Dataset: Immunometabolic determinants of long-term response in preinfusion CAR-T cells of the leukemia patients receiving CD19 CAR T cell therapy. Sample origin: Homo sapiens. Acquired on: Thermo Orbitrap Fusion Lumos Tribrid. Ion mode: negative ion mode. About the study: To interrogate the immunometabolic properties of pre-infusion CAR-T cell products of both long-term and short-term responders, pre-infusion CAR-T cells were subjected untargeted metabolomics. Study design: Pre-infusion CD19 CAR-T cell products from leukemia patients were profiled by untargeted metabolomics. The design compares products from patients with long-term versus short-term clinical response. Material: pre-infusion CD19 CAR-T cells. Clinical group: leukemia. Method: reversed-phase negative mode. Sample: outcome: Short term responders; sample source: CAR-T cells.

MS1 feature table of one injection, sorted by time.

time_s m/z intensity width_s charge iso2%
389 299.016 6.2e4 32 - -
389 187.019 6.1e4 21 - -
389 135.007 6.0e4 6 - -
389 187.862 5.9e4 30 - -
389 128.997 5.8e4 19 - -
389 395.035 5.7e4 4 - -
389 233.931 5.3e4 3 - -
389 186.983 5.0e4 16 - -
389 227.013 5.0e4 32 - -
389 173.926 4.7e4 3 - -
389 387.011 4.5e4 28 - -
389 228.161 3.5e5 2 - -
389 160.842 1.4e5 15 - -
389 257.140 8.0e4 3 - -
389 271.021 6.0e4 36 - -
389 242.944 4.8e4 31 - -
390 202.046 1.1e5 4 - -
391 201.352 7.4e4 5 - -
394 202.100 1.8e5 3 - -
394 207.005 9.5e4 18 - -
394 202.109 6.4e4 3 - -
394 198.984 6.0e4 32 - -
394 241.011 1.9e5 20 - -
394 112.999 1.8e5 5 - -
394 205.009 1.7e5 21 - -
394 223.020 8.5e4 21 - -
394 201.000 7.7e4 16 - -
394 166.993 5.2e4 32 - -
395 202.475 1.4e5 3 - -
395 186.999 2.1e5 27 - -
395 116.996 1.0e5 17 - -
395 207.066 4.8e4 3 - -
398 276.992 2.7e5 17 - -
398 303.028 8.4e4 26 - -
398 202.109 6.0e4 7 - -
399 218.988 1.5e5 16 - -
399 164.997 1.3e5 21 - -
399 287.033 7.3e4 17 - -
400 230.989 1.4e5 15 - -
400 394.891 5.4e4 15 - -
401 112.999 2.0e5 9 - -
401 202.102 1.1e5 11 - -
402 305.023 1.6e5 15 - -
402 233.155 5.8e4 246 - -
402 202.058 2.3e5 6 - -
402 243.007 9.4e4 16 - -
402 129.020 8.0e4 16 - -
402 210.983 4.7e4 19 - -
402 287.150 4.6e4 3 - -
403 173.119 8.5e4 4 - -
403 293.006 6.7e4 13 - -
403 202.810 6.2e4 21 - -
404 117.020 9.2e4 17 - -
404 248.961 6.7e4 9 - -
404 180.974 5.6e4 9 - -
404 202.060 2.7e5 9 - -
404 237.111 8.7e4 3 - -
405 152.036 3.2e5 5 1 -
405 231.006 2.0e5 12 - -
405 128.036 1.2e5 17 - -
405 169.009 6.1e4 32 - -
405 294.984 4.6e4 13 - -
405 208.984 1.8e5 11 - -
405 211.098 8.8e4 6 - -
405 183.005 7.1e4 7 - -
405 236.097 6.4e4 3 - -
405 316.948 4.9e4 9 - -
406 202.061 3.3e5 5 - -
406 202.099 2.4e5 4 - -
406 202.051 1.4e5 9 - -
406 202.472 1.3e5 7 - -
406 202.051 1.0e5 18 - -
406 201.999 9.3e4 10 - -
406 167.108 6.9e4 3 - -
406 326.904 5.7e4 28 - -
406 808.285 4.9e4 14 - -
406 106.041 6.5e4 6 - -
407 176.998 2.6e5 11 - -
407 261.017 8.6e4 6 - -
407 159.103 7.3e4 5 - -
409 152.997 2.5e5 2 - -
409 146.966 2.4e5 2 - -
409 112.999 1.9e5 3 - -
409 201.687 1.3e5 3 - -
409 145.931 1.1e5 3 - -
409 121.045 9.9e4 3 - -
409 127.015 9.1e4 3 - -
409 294.066 7.1e4 2 - -
409 158.979 7.0e4 2 - -
409 129.020 6.8e4 2 - -
409 116.036 4.8e4 3 - -
409 417.214 4.8e4 5 - -
410 323.014 2.1e5 3 - -
410 220.985 1.5e5 14 - -
410 213.015 1.1e5 5 - -
410 216.993 9.0e4 5 - -
410 202.105 8.1e4 3 - -
410 315.028 7.5e4 5 - -
410 132.991 6.7e4 9 - -
410 237.016 6.0e4 21 - -
410 273.171 5.0e4 2 - -
410 202.476 1.4e5 6 - -
410 202.112 6.8e4 6 - -
410 202.119 6.0e4 5 - -
411 202.096 3.1e5 3 - -
411 202.099 2.2e5 3 - -
411 201.683 2.1e5 3 - -
411 202.038 7.0e4 9 - -
412 202.056 1.8e5 6 - -
412 152.997 2.0e5 6 - -
412 106.041 7.2e4 3 - -
413 336.859 5.2e4 5 - -
416 152.036 2.4e5 5 1 -
417 202.058 2.3e5 3 - -
417 202.476 1.3e5 3 - -
419 202.039 4.8e4 3 - -
420 309.102 6.1e4 3 - -
420 202.055 1.7e5 5 - -
420 202.473 1.2e5 4 - -
421 431.229 4.4e4 3 - -
422 145.009 6.1e4 5 - -
423 202.061 2.0e5 10 - -
423 202.099 1.9e5 3 - -
423 209.003 1.1e5 85 - -
423 202.106 1.1e5 2 - -
424 202.096 2.5e5 3 - -
424 202.473 1.6e5 3 - -
424 201.684 1.2e5 5 - -
424 202.102 9.8e4 7 - -
424 202.112 6.6e4 3 - -
425 223.000 2.3e5 25 1 -
426 174.999 7.5e4 5 - -
427 229.145 3.0e5 3 1 -
427 202.109 7.4e4 7 - -
427 202.057 1.9e5 11 - -
427 201.687 6.7e4 3 - -
428 246.981 3.5e5 5 1 -
430 208.061 2.2e5 3 1 -
431 202.099 1.8e5 2 - -
431 201.683 1.5e5 3 - -
431 197.022 1.1e5 4 - -
432 198.984 6.5e4 16 - -
432 287.223 4.5e4 8 - -
432 218.989 2.9e5 6 - -
432 238.995 2.7e5 11 - -
432 220.985 2.6e5 10 - -
432 260.997 1.8e5 6 - -
432 207.005 4.7e4 16 - -
434 166.051 1.8e5 4 - -
434 255.006 1.4e5 79 - -
434 130.993 1.1e5 7 - -
435 325.145 1.4e5 3 - -
435 202.476 1.1e5 6 - -
437 116.929 3.3e5 25 - -
437 202.809 1.0e5 6 - -
437 202.112 8.6e4 8 - -
437 169.009 6.0e4 19 - -
437 234.984 5.5e4 17 - -
437 224.996 1.3e5 42 - -
437 197.004 1.3e5 96 - -
437 202.992 8.9e4 10 - -
438 204.989 1.9e5 33 - -
439 202.056 3.1e5 4 - -
439 173.119 8.5e4 3 - -
439 298.157 5.9e4 20 - -
439 202.096 3.2e5 3 - -
439 202.106 2.0e5 2 - -
439 303.007 2.0e5 67 - -
439 202.049 1.8e5 7 - -
439 201.683 1.7e5 3 - -
439 201.352 1.4e5 3 - -
439 260.980 9.0e4 33 - -
439 211.019 6.7e4 43 - -
439 116.026 6.3e4 37 - -
440 202.473 2.6e5 6 3 -
441 278.988 3.3e5 6 - -
441 319.039 7.8e4 43 - -
441 180.990 7.0e4 6 - -
441 125.036 6.5e4 32 - -
442 248.980 1.1e5 7 - -
442 315.182 9.1e4 3 - -
442 227.129 8.3e4 3 - -
442 297.047 7.8e4 3 - -
443 207.102 2.0e5 4 - -
443 251.093 1.2e5 4 - -
443 178.994 9.3e4 52 - -
444 229.010 1.6e5 54 - -
444 269.022 7.7e4 43 - -
444 226.995 1.4e5 80 - -
444 285.207 6.5e4 24 - -
445 325.145 1.1e5 3 - -
445 162.999 6.7e4 5 - -
446 304.065 4.7e4 5 - -
446 111.020 1.1e5 65 - -
446 122.036 8.3e4 28 - -
446 136.052 6.7e4 22 - -
446 148.052 6.4e4 32 - -
447 283.001 2.8e5 50 - -
447 259.001 2.6e5 19 - -
447 201.686 2.4e5 4 - -
